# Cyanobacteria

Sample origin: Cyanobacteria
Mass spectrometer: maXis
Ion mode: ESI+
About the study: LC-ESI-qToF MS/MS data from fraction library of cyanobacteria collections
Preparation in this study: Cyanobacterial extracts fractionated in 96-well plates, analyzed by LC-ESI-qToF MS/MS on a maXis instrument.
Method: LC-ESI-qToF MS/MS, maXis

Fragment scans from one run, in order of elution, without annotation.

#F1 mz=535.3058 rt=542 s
No. | m/z | Relative
1 | 265.9609 | 69
2 | 433.1967 | 97
3 | 434.2403 | 78
4 | 435.2501 | 293
5 | 436.2465 | 111
6 | 447.2184 | 288
7 | 448.2578 | 64
8 | 461.2403 | 113
9 | 462.2458 | 63
10 | 505.2624 | 63
11 | 506.2319 | 112
12 | 507.2704 | 325
13 | 508.2783 | 189
14 | 518.2177 | 56
15 | 519.3918 | 63
16 | 521.2514 | 65
17 | 533.2540 | 1000
18 | 533.4465 | 71

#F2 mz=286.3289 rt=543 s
No. | m/z | Relative
1 | 107.9615 | 71
2 | 133.1062 | 70
3 | 138.1357 | 81
4 | 144.0983 | 78
5 | 187.9827 | 63
6 | 199.1716 | 65
7 | 220.9325 | 82
8 | 228.2055 | 73
9 | 236.8456 | 65
10 | 241.1378 | 68
11 | 242.1774 | 82
12 | 247.8889 | 71
13 | 253.0917 | 73
14 | 268.2950 | 123
15 | 270.1613 | 76
16 | 283.8409 | 71
17 | 284.1629 | 81
18 | 284.2943 | 1000

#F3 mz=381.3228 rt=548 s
No. | m/z | Relative
1 | 109.1003 | 1000
2 | 127.1138 | 448
3 | 145.9397 | 387
4 | 147.1146 | 356
5 | 239.2474 | 307
6 | 240.1774 | 276
7 | 243.0855 | 276
8 | 253.7474 | 319
9 | 265.1207 | 307
10 | 277.2104 | 276
11 | 295.1951 | 356
12 | 325.1815 | 362
13 | 335.8188 | 313
14 | 339.2010 | 270
15 | 348.7911 | 288
16 | 375.2302 | 282
17 | 376.7623 | 301
18 | 379.3319 | 442

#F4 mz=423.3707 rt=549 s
No. | m/z | Relative
1 | 153.0910 | 536
2 | 158.9629 | 474
3 | 206.9021 | 485
4 | 235.1211 | 598
5 | 269.8897 | 505
6 | 279.2023 | 464
7 | 288.9221 | 1000
8 | 299.9848 | 536
9 | 337.1187 | 464
10 | 351.7750 | 495
11 | 356.2049 | 546
12 | 357.1435 | 495
13 | 365.1554 | 495
14 | 369.2554 | 598
15 | 377.1566 | 485
16 | 385.2509 | 588
17 | 388.0962 | 577
18 | 405.3074 | 485

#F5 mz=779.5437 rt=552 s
No. | m/z | Relative
1 | 181.0435 | 571
2 | 226.9480 | 653
3 | 277.2117 | 612
4 | 301.0877 | 1000
5 | 387.1115 | 603
6 | 429.1734 | 628
7 | 469.2769 | 909
8 | 470.2912 | 512
9 | 541.2857 | 735
10 | 541.3168 | 760
11 | 542.3058 | 686
12 | 583.3500 | 554
13 | 611.3727 | 603
14 | 651.3937 | 612
15 | 652.4084 | 645
16 | 685.3959 | 711
17 | 761.4747 | 645
18 | 762.4813 | 636

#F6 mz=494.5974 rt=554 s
No. | m/z | Relative
1 | 132.9039 | 333
2 | 170.9676 | 358
3 | 177.1088 | 300
4 | 199.9386 | 383
5 | 226.9490 | 783
6 | 242.2768 | 1000
7 | 248.1005 | 333
8 | 270.3050 | 225
9 | 311.2886 | 425
10 | 339.1565 | 317
11 | 341.2306 | 367
12 | 353.2540 | 325
13 | 397.3007 | 425
14 | 461.4352 | 367
15 | 490.0971 | 308
16 | 491.2948 | 400
17 | 492.3011 | 350
18 | 492.5431 | 508

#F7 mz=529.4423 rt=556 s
No. | m/z | Relative
1 | 184.8925 | 700
2 | 201.8232 | 617
3 | 222.1395 | 750
4 | 229.0146 | 683
5 | 240.9922 | 683
6 | 247.9221 | 800
7 | 251.0690 | 784
8 | 254.8359 | 850
9 | 288.9128 | 767
10 | 425.1170 | 667
11 | 431.3568 | 583
12 | 445.2333 | 767
13 | 461.1494 | 683
14 | 468.1294 | 634
15 | 491.1160 | 683
16 | 521.2395 | 650
17 | 527.2936 | 1000
18 | 527.4330 | 733

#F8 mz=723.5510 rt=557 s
No. | m/z | Relative
1 | 161.1328 | 89
2 | 259.2053 | 130
3 | 285.2389 | 318
4 | 286.2441 | 84
5 | 313.2134 | 58
6 | 333.2380 | 72
7 | 350.2279 | 66
8 | 362.9252 | 64
9 | 367.2223 | 59
10 | 385.2396 | 55
11 | 543.4303 | 71
12 | 559.4410 | 97
13 | 561.4487 | 1000
14 | 562.4554 | 577
15 | 603.4686 | 62
16 | 651.4694 | 75
17 | 706.5087 | 91
18 | 721.4865 | 161

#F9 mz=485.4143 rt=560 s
No. | m/z | Relative
1 | 145.0890 | 698
2 | 183.0947 | 652
3 | 216.9231 | 744
4 | 261.1272 | 523
5 | 288.9114 | 558
6 | 349.1630 | 768
7 | 368.7774 | 535
8 | 385.2341 | 675
9 | 386.8346 | 593
10 | 395.2200 | 675
11 | 424.9245 | 546
12 | 444.3001 | 605
13 | 462.2659 | 570
14 | 469.2457 | 570
15 | 482.5160 | 640
16 | 483.2967 | 535
17 | 483.3633 | 872
18 | 483.5152 | 1000

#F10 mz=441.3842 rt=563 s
No. | m/z | Relative
1 | 121.0631 | 533
2 | 139.0753 | 522
3 | 215.0687 | 511
4 | 220.9370 | 543
5 | 226.9476 | 728
6 | 288.9334 | 609
7 | 306.8934 | 1000
8 | 309.1929 | 511
9 | 310.6996 | 587
10 | 325.3611 | 587
11 | 341.0181 | 511
12 | 371.1690 | 631
13 | 381.2999 | 533
14 | 381.6731 | 500
15 | 395.2175 | 511
16 | 402.2639 | 565
17 | 417.0229 | 500
18 | 439.3109 | 989

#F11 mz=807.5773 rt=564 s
No. | m/z | Relative
1 | 135.0004 | 129
2 | 149.1324 | 124
3 | 226.9519 | 173
4 | 243.0836 | 138
5 | 313.2664 | 286
6 | 314.2740 | 171
7 | 333.0890 | 124
8 | 333.2013 | 357
9 | 497.3042 | 860
10 | 498.3098 | 368
11 | 499.3180 | 138
12 | 551.2795 | 516
13 | 552.2762 | 157
14 | 586.2950 | 148
15 | 627.4799 | 158
16 | 695.4349 | 129
17 | 710.4755 | 128
18 | 805.5050 | 1000

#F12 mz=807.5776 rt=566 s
No. | m/z | Relative
1 | 226.9509 | 305
2 | 276.0854 | 129
3 | 301.1101 | 120
4 | 313.2703 | 157
5 | 333.2036 | 230
6 | 341.2245 | 114
7 | 497.3085 | 1000
8 | 497.5203 | 120
9 | 498.3120 | 307
10 | 551.2806 | 212
11 | 592.3217 | 202
12 | 645.4670 | 180
13 | 677.4088 | 122
14 | 678.4288 | 139
15 | 679.4154 | 135
16 | 759.4694 | 118
17 | 803.9224 | 124
18 | 805.5065 | 978

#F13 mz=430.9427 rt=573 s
No. | m/z | Relative
1 | 117.8718 | 76
2 | 137.0291 | 74
3 | 156.0952 | 80
4 | 157.0016 | 83
5 | 158.9623 | 271
6 | 207.0968 | 80
7 | 226.9498 | 1000
8 | 227.9438 | 80
9 | 311.2928 | 101
10 | 374.0168 | 77
11 | 389.2026 | 74
12 | 390.2163 | 80
13 | 397.2419 | 86
14 | 411.3319 | 82
15 | 428.3078 | 137
16 | 428.3901 | 85
17 | 429.1704 | 93
18 | 429.3121 | 149

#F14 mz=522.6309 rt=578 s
No. | m/z | Relative
1 | 163.9394 | 500
2 | 184.8865 | 525
3 | 226.9480 | 662
4 | 240.9271 | 562
5 | 251.0120 | 462
6 | 258.7713 | 712
7 | 270.3129 | 487
8 | 287.1526 | 538
9 | 336.1503 | 662
10 | 358.9591 | 500
11 | 405.8677 | 687
12 | 451.7432 | 525
13 | 469.3613 | 487
14 | 485.3558 | 1000
15 | 485.4027 | 625
16 | 498.2957 | 525
17 | 506.3338 | 475
18 | 509.4646 | 800

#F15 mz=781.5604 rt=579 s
No. | m/z | Relative
1 | 226.9490 | 498
2 | 371.1608 | 359
3 | 373.1080 | 390
4 | 469.2762 | 441
5 | 512.8407 | 349
6 | 516.3759 | 344
7 | 555.3107 | 569
8 | 597.3542 | 436
9 | 602.5361 | 687
10 | 603.5432 | 441
11 | 604.5427 | 446
12 | 652.4077 | 487
13 | 693.4219 | 1000
14 | 694.4223 | 584
15 | 717.3879 | 349
16 | 764.5017 | 482
17 | 779.4714 | 349
18 | 779.5102 | 498

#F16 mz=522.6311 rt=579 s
No. | m/z | Relative
1 | 179.0001 | 484
2 | 184.8866 | 768
3 | 253.9918 | 421
4 | 270.3138 | 1000
5 | 389.8784 | 474
6 | 449.1338 | 400
7 | 457.3667 | 379
8 | 463.1138 | 484
9 | 477.4691 | 379
10 | 485.2855 | 389
11 | 485.3512 | 768
12 | 497.8571 | 369
13 | 499.1903 | 463
14 | 503.3880 | 463
15 | 517.4755 | 442
16 | 518.3678 | 516
17 | 520.4044 | 453
18 | 520.5716 | 748

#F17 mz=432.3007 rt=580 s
No. | m/z | Relative
1 | 158.9661 | 629
2 | 184.8832 | 402
3 | 206.0475 | 330
4 | 226.9474 | 1000
5 | 230.0432 | 371
6 | 231.0102 | 412
7 | 252.8796 | 608
8 | 256.9630 | 433
9 | 283.2577 | 412
10 | 291.1944 | 454
11 | 313.2730 | 391
12 | 320.8604 | 474
13 | 362.9265 | 402
14 | 377.2534 | 454
15 | 410.7309 | 557
16 | 417.3645 | 371
17 | 429.2961 | 567
18 | 430.3044 | 391

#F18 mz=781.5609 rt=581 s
No. | m/z | Relative
1 | 226.9519 | 830
2 | 301.0843 | 300
3 | 349.2321 | 308
4 | 373.1061 | 320
5 | 387.1270 | 328
6 | 469.2729 | 737
7 | 470.2790 | 620
8 | 602.5373 | 636
9 | 603.5396 | 474
10 | 644.3768 | 300
11 | 652.4102 | 381
12 | 693.4155 | 1000
13 | 694.4178 | 385
14 | 763.4858 | 385
15 | 764.5049 | 470
16 | 765.4969 | 308
17 | 778.5674 | 494
18 | 779.4990 | 340

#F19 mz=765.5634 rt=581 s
No. | m/z | Relative
1 | 161.0979 | 281
2 | 201.1171 | 293
3 | 203.0467 | 299
4 | 226.9518 | 323
5 | 273.1988 | 299
6 | 285.2373 | 491
7 | 304.8927 | 311
8 | 313.2764 | 281
9 | 388.1902 | 276
10 | 430.9202 | 281
11 | 447.7511 | 311
12 | 453.3232 | 276
13 | 454.8543 | 276
14 | 469.2761 | 1000
15 | 470.2797 | 611
16 | 471.2786 | 299
17 | 537.3040 | 647
18 | 642.1274 | 311

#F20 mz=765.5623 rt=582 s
No. | m/z | Relative
1 | 121.1069 | 342
2 | 226.9493 | 465
3 | 285.2363 | 355
4 | 288.9179 | 329
5 | 419.3108 | 1000
6 | 420.3131 | 237
7 | 469.2823 | 684
8 | 537.3000 | 399
9 | 566.8947 | 325
10 | 605.4590 | 281
11 | 614.4069 | 298
12 | 628.8768 | 290
13 | 634.8778 | 268
14 | 655.4037 | 290
15 | 762.4615 | 373
16 | 762.5597 | 259
17 | 763.3874 | 364
18 | 763.5067 | 333

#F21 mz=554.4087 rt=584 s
No. | m/z | Relative
1 | 169.2032 | 592
2 | 217.0761 | 592
3 | 225.1823 | 737
4 | 280.1316 | 684
5 | 302.1231 | 645
6 | 332.7412 | 711
7 | 337.8434 | 658
8 | 352.8965 | 645
9 | 379.1662 | 605
10 | 401.9256 | 579
11 | 539.4047 | 750
12 | 543.8837 | 711
13 | 544.3758 | 605
14 | 551.3561 | 1000
15 | 551.6235 | 776
16 | 551.8398 | 618
17 | 552.6298 | 658
18 | 552.8976 | 605

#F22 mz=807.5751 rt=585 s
No. | m/z | Relative
1 | 226.9485 | 234
2 | 228.9579 | 93
3 | 239.2340 | 88
4 | 243.0753 | 90
5 | 270.1811 | 88
6 | 299.1068 | 83
7 | 302.0951 | 76
8 | 313.2712 | 121
9 | 335.2283 | 78
10 | 413.2035 | 80
11 | 466.8824 | 75
12 | 469.9279 | 80
13 | 497.3054 | 257
14 | 498.3104 | 163
15 | 529.4244 | 76
16 | 549.2601 | 124
17 | 551.2803 | 182
18 | 805.5040 | 1000

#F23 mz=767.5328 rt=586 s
No. | m/z | Relative
1 | 164.1005 | 65
2 | 191.1093 | 60
3 | 226.9513 | 274
4 | 313.2775 | 130
5 | 362.9256 | 128
6 | 419.3120 | 1000
7 | 420.3107 | 275
8 | 421.3220 | 176
9 | 430.9165 | 142
10 | 482.5800 | 82
11 | 498.9093 | 76
12 | 507.4088 | 108
13 | 530.3315 | 64
14 | 654.3920 | 80
15 | 655.3954 | 123
16 | 679.9611 | 66
17 | 695.2104 | 64
18 | 765.5136 | 295

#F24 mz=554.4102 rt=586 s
No. | m/z | Relative
1 | 148.9358 | 424
2 | 158.9581 | 453
3 | 177.1120 | 415
4 | 226.9416 | 509
5 | 270.9635 | 453
6 | 275.1172 | 396
7 | 326.8134 | 405
8 | 371.1706 | 415
9 | 395.1547 | 434
10 | 421.2447 | 500
11 | 490.4292 | 387
12 | 510.5585 | 415
13 | 539.5703 | 415
14 | 542.8856 | 396
15 | 550.9238 | 453
16 | 551.3631 | 830
17 | 552.0175 | 1000
18 | 552.3900 | 424

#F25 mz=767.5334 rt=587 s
No. | m/z | Relative
1 | 158.9673 | 209
2 | 226.9484 | 464
3 | 313.2731 | 247
4 | 314.2727 | 124
5 | 419.3120 | 1000
6 | 420.3125 | 176
7 | 463.2965 | 118
8 | 498.9064 | 149
9 | 507.4045 | 320
10 | 508.4063 | 114
11 | 566.8838 | 121
12 | 628.8693 | 103
13 | 635.9103 | 123
14 | 654.3974 | 268
15 | 655.3896 | 149
16 | 702.8715 | 219
17 | 733.4276 | 105
18 | 765.5014 | 342

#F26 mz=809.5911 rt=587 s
No. | m/z | Relative
1 | 226.9528 | 219
2 | 233.1694 | 153
3 | 291.2357 | 148
4 | 301.1275 | 134
5 | 314.2854 | 140
6 | 438.0514 | 178
7 | 497.3114 | 244
8 | 497.3563 | 145
9 | 498.3164 | 214
10 | 499.3023 | 131
11 | 551.2794 | 173
12 | 552.2975 | 145
13 | 553.2993 | 162
14 | 555.2966 | 277
15 | 805.5042 | 151
16 | 806.5049 | 200
17 | 806.5377 | 197
18 | 807.5217 | 1000

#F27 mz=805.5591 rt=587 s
No. | m/z | Relative
1 | 158.9642 | 368
2 | 220.9345 | 255
3 | 226.9523 | 392
4 | 269.1736 | 221
5 | 284.9288 | 221
6 | 296.0993 | 221
7 | 313.2776 | 378
8 | 335.2190 | 255
9 | 406.1180 | 255
10 | 467.5497 | 235
11 | 496.2605 | 235
12 | 497.2586 | 240
13 | 497.3080 | 1000
14 | 507.4074 | 373
15 | 508.4071 | 230
16 | 553.2979 | 603
17 | 554.2964 | 221
18 | 569.8973 | 235

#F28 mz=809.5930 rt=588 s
No. | m/z | Relative
1 | 226.9541 | 500
2 | 238.2236 | 248
3 | 294.9330 | 252
4 | 313.2750 | 305
5 | 476.3317 | 262
6 | 495.2849 | 357
7 | 497.3149 | 1000
8 | 498.3221 | 271
9 | 499.3163 | 243
10 | 502.9297 | 243
11 | 553.2983 | 338
12 | 554.2971 | 290
13 | 579.7231 | 262
14 | 655.4575 | 281
15 | 674.8824 | 248
16 | 793.5181 | 290
17 | 806.4965 | 362
18 | 807.5264 | 909

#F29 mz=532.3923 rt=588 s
No. | m/z | Relative
1 | 114.0615 | 328
2 | 210.1129 | 336
3 | 226.9517 | 336
4 | 239.2415 | 472
5 | 243.8566 | 352
6 | 252.8677 | 376
7 | 255.0661 | 400
8 | 260.8870 | 384
9 | 281.1956 | 368
10 | 358.7612 | 456
11 | 363.1589 | 352
12 | 471.7989 | 352
13 | 521.3708 | 584
14 | 529.3314 | 800
15 | 529.3770 | 400
16 | 530.3954 | 552
17 | 530.4854 | 504
18 | 530.5275 | 1000

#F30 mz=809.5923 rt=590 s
No. | m/z | Relative
1 | 226.9502 | 478
2 | 229.2206 | 259
3 | 279.1402 | 224
4 | 288.9209 | 211
5 | 313.2664 | 207
6 | 322.2286 | 207
7 | 336.9336 | 345
8 | 482.5114 | 211
9 | 497.3051 | 241
10 | 498.3103 | 267
11 | 538.9478 | 220
12 | 554.2952 | 289
13 | 604.7094 | 211
14 | 702.8600 | 272
15 | 740.7235 | 280
16 | 765.2558 | 241
17 | 807.5278 | 1000
18 | 807.7918 | 237

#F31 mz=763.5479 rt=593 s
No. | m/z | Relative
1 | 140.0702 | 301
2 | 190.0845 | 343
3 | 200.1055 | 313
4 | 226.9510 | 319
5 | 265.9646 | 362
6 | 288.9161 | 576
7 | 362.9250 | 374
8 | 374.2370 | 393
9 | 376.8675 | 325
10 | 415.2575 | 325
11 | 465.2114 | 319
12 | 469.2760 | 1000
13 | 492.9009 | 368
14 | 535.2894 | 576
15 | 560.8734 | 325
16 | 598.0850 | 307
17 | 599.4441 | 301
18 | 761.4420 | 405

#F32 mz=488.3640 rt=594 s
No. | m/z | Relative
1 | 132.9847 | 361
2 | 133.0835 | 353
3 | 149.0209 | 376
4 | 166.0876 | 549
5 | 177.1174 | 383
6 | 224.1082 | 383
7 | 288.9191 | 391
8 | 294.9325 | 376
9 | 350.8914 | 361
10 | 351.6966 | 399
11 | 451.2628 | 429
12 | 465.3615 | 376
13 | 477.3420 | 579
14 | 477.8443 | 421
15 | 484.0067 | 414
16 | 484.7645 | 376
17 | 485.2858 | 895
18 | 485.7972 | 1000

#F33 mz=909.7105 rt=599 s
No. | m/z | Relative
1 | 133.0856 | 199
2 | 158.9655 | 283
3 | 226.9518 | 1000
4 | 339.0549 | 195
5 | 350.1012 | 168
6 | 404.3267 | 199
7 | 430.9165 | 189
8 | 493.3071 | 182
9 | 498.8923 | 209
10 | 522.5955 | 172
11 | 566.8972 | 266
12 | 634.8795 | 468
13 | 635.8966 | 182
14 | 702.8730 | 185
15 | 770.8541 | 320
16 | 771.7310 | 182
17 | 906.4118 | 178
18 | 907.4171 | 350

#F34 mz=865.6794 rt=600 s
No. | m/z | Relative
1 | 158.9597 | 615
2 | 171.1240 | 434
3 | 226.9475 | 885
4 | 243.9364 | 434
5 | 252.8730 | 434
6 | 362.9201 | 623
7 | 430.9122 | 1000
8 | 494.5568 | 590
9 | 499.2831 | 443
10 | 611.4727 | 443
11 | 627.4664 | 475
12 | 660.7723 | 451
13 | 729.3939 | 443
14 | 752.2101 | 459
15 | 794.5377 | 492
16 | 837.4785 | 926
17 | 853.4701 | 631
18 | 863.4980 | 623

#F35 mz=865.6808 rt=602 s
No. | m/z | Relative
1 | 156.0802 | 457
2 | 226.9535 | 1000
3 | 308.8989 | 745
4 | 320.8710 | 468
5 | 331.1774 | 447
6 | 352.8918 | 489
7 | 372.1061 | 585
8 | 417.2341 | 511
9 | 444.1448 | 532
10 | 547.3829 | 457
11 | 567.2288 | 457
12 | 572.1788 | 511
13 | 611.4716 | 564
14 | 671.4030 | 489
15 | 844.7488 | 489
16 | 853.5295 | 468
17 | 861.6837 | 553
18 | 863.5074 | 606

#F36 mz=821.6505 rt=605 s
No. | m/z | Relative
1 | 158.9641 | 500
2 | 226.9461 | 1000
3 | 261.2558 | 400
4 | 298.9205 | 478
5 | 301.1061 | 522
6 | 332.0908 | 422
7 | 379.0839 | 467
8 | 385.2117 | 400
9 | 414.7741 | 456
10 | 430.9066 | 445
11 | 437.2302 | 400
12 | 472.9002 | 389
13 | 474.8629 | 567
14 | 524.2432 | 400
15 | 525.4059 | 445
16 | 543.3254 | 445
17 | 565.2303 | 433
18 | 669.1719 | 389

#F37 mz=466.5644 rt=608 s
No. | m/z | Relative
1 | 177.1650 | 771
2 | 217.8890 | 574
3 | 242.2829 | 754
4 | 252.8799 | 688
5 | 270.3120 | 623
6 | 277.2274 | 1000
7 | 290.8280 | 574
8 | 313.2417 | 574
9 | 356.2692 | 656
10 | 375.8441 | 656
11 | 420.2160 | 590
12 | 424.7405 | 771
13 | 430.0773 | 721
14 | 433.2448 | 967
15 | 447.2129 | 672
16 | 463.7484 | 688
17 | 464.2853 | 771
18 | 464.3416 | 738

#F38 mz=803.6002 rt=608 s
No. | m/z | Relative
1 | 301.1392 | 93
2 | 413.2654 | 1000
3 | 414.2684 | 205
4 | 415.2724 | 37
5 | 497.3059 | 40
6 | 681.4179 | 81
7 | 721.4457 | 62
8 | 761.4802 | 104
9 | 762.4771 | 31

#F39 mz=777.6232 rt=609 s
No. | m/z | Relative
1 | 194.0758 | 505
2 | 301.0789 | 602
3 | 351.1449 | 624
4 | 352.8887 | 505
5 | 356.7314 | 441
6 | 371.1668 | 559
7 | 385.2299 | 473
8 | 406.2220 | 473
9 | 413.2684 | 785
10 | 430.9197 | 591
11 | 507.1277 | 462
12 | 548.3716 | 484
13 | 624.3093 | 462
14 | 757.4830 | 452
15 | 774.4984 | 516
16 | 774.8912 | 548
17 | 775.4588 | 1000
18 | 775.8560 | 452

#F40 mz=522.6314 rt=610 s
No. | m/z | Relative
1 | 111.0397 | 249
2 | 177.1407 | 254
3 | 184.8841 | 349
4 | 252.8729 | 308
5 | 270.2988 | 249
6 | 270.3337 | 408
7 | 294.9527 | 254
8 | 301.1513 | 450
9 | 327.0472 | 391
10 | 409.2681 | 343
11 | 413.2667 | 1000
12 | 423.1912 | 249
13 | 474.3213 | 544
14 | 479.9906 | 325
15 | 489.3277 | 284
16 | 490.3056 | 314
17 | 519.4017 | 260
18 | 520.5764 | 385

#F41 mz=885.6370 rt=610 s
No. | m/z | Relative
1 | 171.0019 | 63
2 | 226.9500 | 61
3 | 236.1081 | 54
4 | 265.9643 | 49
5 | 301.1396 | 130
6 | 310.8963 | 48
7 | 362.9264 | 64
8 | 376.0330 | 52
9 | 413.2635 | 432
10 | 414.2667 | 132
11 | 430.9081 | 92
12 | 494.5653 | 641
13 | 495.2975 | 1000
14 | 495.5680 | 342
15 | 496.3011 | 301
16 | 496.5706 | 98
17 | 497.3015 | 101
18 | 708.5080 | 49

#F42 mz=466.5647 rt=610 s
No. | m/z | Relative
1 | 158.9630 | 546
2 | 194.9389 | 354
3 | 210.1787 | 424
4 | 242.2766 | 394
5 | 253.1235 | 495
6 | 268.3325 | 435
7 | 283.1607 | 475
8 | 332.3016 | 384
9 | 356.6823 | 505
10 | 400.2270 | 384
11 | 400.2588 | 394
12 | 404.0105 | 364
13 | 404.8150 | 535
14 | 424.0760 | 354
15 | 463.3068 | 404
16 | 463.7810 | 1000
17 | 464.3004 | 475
18 | 464.7859 | 445

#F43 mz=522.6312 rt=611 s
No. | m/z | Relative
1 | 129.0594 | 409
2 | 130.1538 | 500
3 | 148.9479 | 451
4 | 270.3152 | 422
5 | 320.8664 | 1000
6 | 357.8260 | 401
7 | 388.8491 | 451
8 | 395.2377 | 359
9 | 413.2697 | 880
10 | 414.2698 | 725
11 | 447.2043 | 444
12 | 451.3775 | 359
13 | 452.3749 | 542
14 | 474.3132 | 465
15 | 488.8437 | 373
16 | 490.3168 | 380
17 | 519.8192 | 521
18 | 520.5831 | 767

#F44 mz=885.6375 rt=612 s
No. | m/z | Relative
1 | 165.1065 | 111
2 | 226.9510 | 198
3 | 374.9956 | 95
4 | 380.0964 | 105
5 | 413.2707 | 250
6 | 430.9051 | 132
7 | 454.3202 | 97
8 | 473.8058 | 93
9 | 486.9796 | 93
10 | 493.4309 | 101
11 | 494.5635 | 1000
12 | 495.3016 | 233
13 | 495.5695 | 674
14 | 496.3046 | 153
15 | 496.5723 | 196
16 | 497.3203 | 99
17 | 814.9487 | 95
18 | 882.1069 | 99

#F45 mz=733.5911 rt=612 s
No. | m/z | Relative
1 | 145.9126 | 507
2 | 218.9242 | 493
3 | 226.9539 | 920
4 | 238.9209 | 587
5 | 257.2568 | 640
6 | 314.2427 | 534
7 | 341.1949 | 627
8 | 345.2397 | 547
9 | 362.9237 | 613
10 | 396.3543 | 520
11 | 413.2773 | 573
12 | 430.9101 | 1000
13 | 568.8614 | 547
14 | 651.9600 | 534
15 | 690.4692 | 520
16 | 698.9518 | 774
17 | 730.6017 | 587
18 | 731.5137 | 853

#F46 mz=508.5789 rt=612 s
No. | m/z | Relative
1 | 141.0517 | 96
2 | 174.9335 | 105
3 | 230.0705 | 107
4 | 256.2563 | 123
5 | 287.2648 | 93
6 | 305.1712 | 93
7 | 306.1177 | 91
8 | 346.7799 | 87
9 | 356.4043 | 96
10 | 368.9422 | 96
11 | 372.1835 | 96
12 | 374.8684 | 93
13 | 381.1837 | 89
14 | 413.2690 | 93
15 | 433.6797 | 134
16 | 439.1559 | 98
17 | 492.5474 | 91
18 | 508.5777 | 1000

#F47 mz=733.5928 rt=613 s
No. | m/z | Relative
1 | 158.9618 | 1000
2 | 226.9502 | 506
3 | 294.9590 | 635
4 | 345.2451 | 529
5 | 363.9352 | 506
6 | 374.2359 | 459
7 | 391.8965 | 576
8 | 417.8927 | 518
9 | 430.9143 | 459
10 | 460.1617 | 482
11 | 462.1585 | 718
12 | 466.2322 | 459
13 | 522.5880 | 518
14 | 547.3453 | 659
15 | 572.4451 | 529
16 | 577.4178 | 482
17 | 729.5641 | 482
18 | 730.5690 | 494

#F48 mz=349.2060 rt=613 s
No. | m/z | Relative
1 | 146.1144 | 847
2 | 236.9188 | 804
3 | 320.2080 | 804
4 | 347.0720 | 956
5 | 347.1276 | 1000
6 | 347.1573 | 913
7 | 347.1849 | 761

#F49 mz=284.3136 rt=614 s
No. | m/z | Relative
1 | 50.0153 | 730
2 | 97.9632 | 846
3 | 98.0938 | 961
4 | 126.9491 | 712
5 | 133.9753 | 1000
6 | 175.0172 | 692
7 | 188.8537 | 884
8 | 227.0248 | 769
9 | 243.8801 | 865
10 | 267.2862 | 712

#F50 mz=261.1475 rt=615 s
No. | m/z | Relative
1 | 98.0518 | 585
2 | 132.0883 | 754
3 | 200.0315 | 739
4 | 246.1200 | 1000
5 | 259.0243 | 754
6 | 259.1058 | 1000

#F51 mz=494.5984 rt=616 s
No. | m/z | Relative
1 | 109.1017 | 360
2 | 158.9620 | 331
3 | 226.9482 | 1000
4 | 226.9861 | 449
5 | 242.2832 | 809
6 | 248.0914 | 331
7 | 255.0424 | 279
8 | 318.7816 | 316
9 | 363.7910 | 390
10 | 378.1542 | 382
11 | 392.2237 | 353
12 | 394.1338 | 368
13 | 446.8795 | 302
14 | 452.3531 | 338
15 | 463.2803 | 596
16 | 490.2740 | 309
17 | 491.3066 | 493
18 | 492.5523 | 529

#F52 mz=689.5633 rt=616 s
No. | m/z | Relative
1 | 132.9890 | 725
2 | 158.9653 | 613
3 | 201.9109 | 538
4 | 226.9488 | 588
5 | 251.1227 | 550
6 | 291.1635 | 550
7 | 301.1923 | 750
8 | 349.1256 | 588
9 | 365.3225 | 637
10 | 373.6895 | 538
11 | 414.2512 | 512
12 | 416.8640 | 926
13 | 466.8772 | 575
14 | 578.3748 | 562
15 | 617.3652 | 625
16 | 625.4006 | 637
17 | 686.4357 | 1000
18 | 687.3910 | 700

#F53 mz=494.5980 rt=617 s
No. | m/z | Relative
1 | 184.8879 | 455
2 | 210.0662 | 602
3 | 226.7886 | 591
4 | 226.9515 | 784
5 | 242.2804 | 466
6 | 252.2724 | 443
7 | 259.0218 | 500
8 | 270.3187 | 500
9 | 284.8746 | 489
10 | 288.9174 | 500
11 | 294.9395 | 489
12 | 362.9152 | 500
13 | 410.1987 | 568
14 | 447.7641 | 523
15 | 456.1460 | 523
16 | 457.1838 | 455
17 | 492.3867 | 591
18 | 492.5489 | 1000

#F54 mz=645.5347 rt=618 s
No. | m/z | Relative
1 | 213.0392 | 796
2 | 216.9262 | 926
3 | 220.9342 | 759
4 | 277.0682 | 852
5 | 346.7871 | 1000
6 | 359.0995 | 778
7 | 362.9146 | 833
8 | 372.1910 | 982
9 | 436.8977 | 796
10 | 438.1633 | 852
11 | 442.8829 | 907
12 | 443.9394 | 796
13 | 509.2728 | 852
14 | 515.3408 | 926
15 | 579.3237 | 926
16 | 581.5391 | 871
17 | 615.3895 | 833
18 | 625.4879 | 778

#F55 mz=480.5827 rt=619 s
No. | m/z | Relative
1 | 90.9754 | 534
2 | 158.9657 | 671
3 | 188.9611 | 575
4 | 197.2244 | 644
5 | 207.1687 | 534
6 | 220.9315 | 493
7 | 226.9505 | 534
8 | 232.1250 | 630
9 | 239.1272 | 630
10 | 284.8481 | 575
11 | 286.1697 | 603
12 | 308.8960 | 671
13 | 312.3266 | 644
14 | 347.0359 | 521
15 | 366.9763 | 534
16 | 413.2751 | 1000
17 | 447.0742 | 507
18 | 478.4052 | 589

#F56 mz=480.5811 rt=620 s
No. | m/z | Relative
1 | 155.1443 | 732
2 | 199.0929 | 821
3 | 226.9476 | 612
4 | 245.2690 | 687
5 | 263.1280 | 642
6 | 306.2254 | 597
7 | 315.1075 | 732
8 | 315.2065 | 597
9 | 345.9055 | 851
10 | 350.2984 | 612
11 | 359.2013 | 971
12 | 414.2679 | 672
13 | 415.3623 | 657
14 | 417.0027 | 597
15 | 438.1673 | 836
16 | 441.2952 | 1000
17 | 443.2899 | 612
18 | 446.2785 | 791

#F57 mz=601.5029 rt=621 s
No. | m/z | Relative
1 | 158.9655 | 276
2 | 226.9496 | 1000
3 | 231.0767 | 316
4 | 262.9218 | 263
5 | 263.1284 | 329
6 | 281.8994 | 362
7 | 283.2610 | 289
8 | 320.8535 | 289
9 | 362.9288 | 244
10 | 381.4438 | 250
11 | 420.8809 | 257
12 | 467.2864 | 276
13 | 473.7579 | 283
14 | 597.9088 | 395
15 | 598.4150 | 257
16 | 598.5076 | 283
17 | 598.8972 | 303
18 | 599.4605 | 263

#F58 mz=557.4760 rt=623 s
No. | m/z | Relative
1 | 158.9679 | 420
2 | 211.0682 | 542
3 | 226.9533 | 392
4 | 244.1014 | 383
5 | 264.0815 | 495
6 | 281.0745 | 411
7 | 284.1426 | 477
8 | 289.8916 | 355
9 | 372.9130 | 430
10 | 498.0479 | 355
11 | 499.2434 | 355
12 | 525.3376 | 430
13 | 554.3712 | 411
14 | 554.8636 | 477
15 | 555.1731 | 505
16 | 555.2899 | 392
17 | 555.4004 | 1000
18 | 555.4498 | 402

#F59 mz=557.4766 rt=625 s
No. | m/z | Relative
1 | 149.9600 | 610
2 | 173.1610 | 570
3 | 226.9512 | 900
4 | 236.0689 | 560
5 | 279.1957 | 510
6 | 280.0808 | 670
7 | 320.8676 | 530
8 | 352.8958 | 750
9 | 354.8914 | 690
10 | 355.8969 | 610
11 | 393.0325 | 550
12 | 421.9472 | 490
13 | 467.4240 | 560
14 | 553.8741 | 970
15 | 554.8702 | 810
16 | 555.3159 | 590
17 | 555.3762 | 620
18 | 555.4357 | 1000

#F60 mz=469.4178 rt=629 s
No. | m/z | Relative
1 | 128.1499 | 71
2 | 226.9552 | 114
3 | 228.1878 | 82
4 | 242.2800 | 59
5 | 264.9237 | 75
6 | 265.9679 | 66
7 | 296.0479 | 61
8 | 302.9539 | 66
9 | 439.6859 | 70
10 | 455.9427 | 92
11 | 466.2850 | 78
12 | 466.3080 | 104
13 | 466.5303 | 1000
14 | 466.8087 | 76
15 | 467.2723 | 80
16 | 467.3056 | 71
17 | 467.3616 | 53
18 | 467.5353 | 455

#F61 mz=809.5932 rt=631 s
No. | m/z | Relative
1 | 226.9540 | 387
2 | 301.0855 | 191
3 | 313.2679 | 206
4 | 315.1039 | 200
5 | 371.1648 | 220
6 | 373.1105 | 266
7 | 385.1842 | 235
8 | 425.2085 | 227
9 | 497.3065 | 1000
10 | 569.3279 | 516
11 | 570.3307 | 225
12 | 625.3910 | 288
13 | 672.4092 | 245
14 | 680.4525 | 215
15 | 721.4514 | 825
16 | 722.4498 | 646
17 | 791.5259 | 423
18 | 792.5304 | 252

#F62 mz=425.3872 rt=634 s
No. | m/z | Relative
1 | 202.0612 | 879
2 | 226.9524 | 920
3 | 284.3274 | 920
4 | 300.1471 | 740
5 | 343.1977 | 740
6 | 392.1061 | 740
7 | 394.4704 | 920
8 | 405.3358 | 780
9 | 423.2235 | 1000
10 | 423.3141 | 700
11 | 423.7606 | 760

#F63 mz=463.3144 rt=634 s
No. | m/z | Relative
1 | 90.9601 | 412
2 | 128.1498 | 311
3 | 158.9605 | 319
4 | 165.1679 | 412
5 | 191.0267 | 370
6 | 222.1548 | 378
7 | 226.9486 | 1000
8 | 242.2846 | 471
9 | 243.9527 | 429
10 | 270.3152 | 328
11 | 287.1636 | 345
12 | 293.1507 | 353
13 | 337.1628 | 311
14 | 337.3273 | 378
15 | 393.1985 | 370
16 | 460.3043 | 387
17 | 461.2913 | 370
18 | 461.3212 | 328

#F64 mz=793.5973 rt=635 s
No. | m/z | Relative
1 | 184.8925 | 279
2 | 216.9296 | 318
3 | 226.9523 | 776
4 | 239.2389 | 274
5 | 252.8802 | 430
6 | 288.9172 | 262
7 | 313.2700 | 374
8 | 320.8568 | 609
9 | 335.2657 | 274
10 | 362.9235 | 279
11 | 406.9369 | 290
12 | 497.3094 | 1000
13 | 498.3129 | 458
14 | 508.5359 | 408
15 | 537.3012 | 698
16 | 608.5421 | 313
17 | 660.7892 | 318
18 | 789.5392 | 274

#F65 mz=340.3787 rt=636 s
No. | m/z | Relative
1 | 95.1067 | 560
2 | 184.8905 | 697
3 | 243.1328 | 546
4 | 251.2370 | 621
5 | 263.3163 | 697
6 | 267.1866 | 652
7 | 313.2103 | 591
8 | 315.8223 | 652
9 | 323.1864 | 788
10 | 337.1597 | 636
11 | 338.3466 | 1000

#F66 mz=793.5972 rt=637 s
No. | m/z | Relative
1 | 158.9642 | 168
2 | 160.9698 | 132
3 | 226.9509 | 188
4 | 226.9872 | 143
5 | 250.2856 | 148
6 | 430.9117 | 251
7 | 497.3090 | 1000
8 | 498.3120 | 242
9 | 499.3010 | 143
10 | 537.3057 | 280
11 | 538.2967 | 298
12 | 592.8153 | 195
13 | 592.9088 | 132
14 | 624.8417 | 152
15 | 660.7915 | 278
16 | 661.8171 | 137
17 | 775.6196 | 123
18 | 791.5226 | 276

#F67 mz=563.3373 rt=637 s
No. | m/z | Relative
1 | 158.9652 | 390
2 | 226.9512 | 1000
3 | 261.0703 | 348
4 | 270.2342 | 274
5 | 271.9841 | 268
6 | 313.6970 | 317
7 | 329.1103 | 317
8 | 329.7389 | 274
9 | 356.0531 | 293
10 | 362.9273 | 921
11 | 430.9162 | 891
12 | 492.3453 | 274
13 | 516.3235 | 268
14 | 537.3181 | 348
15 | 548.2797 | 293
16 | 560.3293 | 299
17 | 561.3205 | 458
18 | 561.3887 | 586

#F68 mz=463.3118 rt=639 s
No. | m/z | Relative
1 | 158.9687 | 329
2 | 226.9496 | 1000
3 | 242.2823 | 429
4 | 249.2689 | 248
5 | 265.0855 | 315
6 | 276.1680 | 302
7 | 283.1743 | 289
8 | 293.2292 | 242
9 | 297.0862 | 302
10 | 330.0887 | 262
11 | 390.3033 | 255
12 | 393.1983 | 168
13 | 442.8463 | 242
14 | 460.7701 | 309
15 | 461.2487 | 242
16 | 461.2832 | 383

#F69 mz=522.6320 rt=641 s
No. | m/z | Relative
1 | 142.9354 | 427
2 | 150.9753 | 268
3 | 184.8885 | 352
4 | 226.9482 | 465
5 | 252.8764 | 315
6 | 270.3110 | 864
7 | 320.8601 | 882
8 | 331.7676 | 253
9 | 337.7433 | 263
10 | 388.8536 | 901
11 | 411.7835 | 286
12 | 441.2893 | 563
13 | 456.8285 | 291
14 | 519.3641 | 437
15 | 520.3205 | 244
16 | 520.3753 | 296
17 | 520.5759 | 1000
18 | 520.8418 | 263

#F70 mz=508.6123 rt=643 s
No. | m/z | Relative
1 | 117.0714 | 562
2 | 158.9628 | 795
3 | 184.8806 | 616
4 | 204.8059 | 603
5 | 256.2963 | 630
6 | 259.1211 | 589
7 | 284.2980 | 589
8 | 289.6881 | 657
9 | 298.9995 | 698
10 | 306.8968 | 698
11 | 359.8613 | 616
12 | 379.7737 | 671
13 | 439.1444 | 589
14 | 441.2909 | 1000
15 | 443.0456 | 753
16 | 446.8879 | 548
17 | 453.7742 | 589
18 | 460.2993 | 575

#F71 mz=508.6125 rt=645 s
No. | m/z | Relative
1 | 238.9083 | 228
2 | 240.2699 | 303
3 | 256.2608 | 1000
4 | 260.8892 | 240
5 | 270.3112 | 291
6 | 285.7990 | 263
7 | 348.8470 | 257
8 | 352.8919 | 234
9 | 371.1570 | 394
10 | 381.1949 | 274
11 | 433.8284 | 246
12 | 438.2421 | 234
13 | 439.1384 | 234
14 | 439.3010 | 286
15 | 441.2975 | 703
16 | 443.0311 | 240
17 | 453.7853 | 405
18 | 505.5782 | 320

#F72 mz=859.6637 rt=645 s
No. | m/z | Relative
1 | 171.1163 | 129
2 | 184.8846 | 112
3 | 226.9498 | 282
4 | 299.0926 | 129
5 | 316.1602 | 116
6 | 320.8604 | 120
7 | 362.9196 | 108
8 | 388.2098 | 110
9 | 430.9211 | 112
10 | 441.2945 | 1000
11 | 442.2980 | 382
12 | 443.3008 | 154
13 | 470.9460 | 129
14 | 522.6013 | 112
15 | 556.8438 | 108
16 | 728.7840 | 174
17 | 791.5254 | 162
18 | 855.5661 | 129

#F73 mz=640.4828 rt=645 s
No. | m/z | Relative
1 | 136.1080 | 743
2 | 158.9629 | 894
3 | 189.0538 | 606
4 | 193.0648 | 606
5 | 226.9423 | 955
6 | 306.9013 | 773
7 | 351.0138 | 667
8 | 362.9348 | 682
9 | 365.1059 | 743
10 | 388.2569 | 894
11 | 473.1297 | 879
12 | 501.9196 | 621
13 | 569.3067 | 621
14 | 637.3500 | 894
15 | 637.4356 | 712
16 | 637.9734 | 1000
17 | 638.3958 | 636
18 | 638.9464 | 788

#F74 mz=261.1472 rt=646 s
No. | m/z | Relative
1 | 180.9385 | 776
2 | 187.0532 | 714
3 | 190.9771 | 1000
4 | 258.2663 | 796
5 | 259.2780 | 857
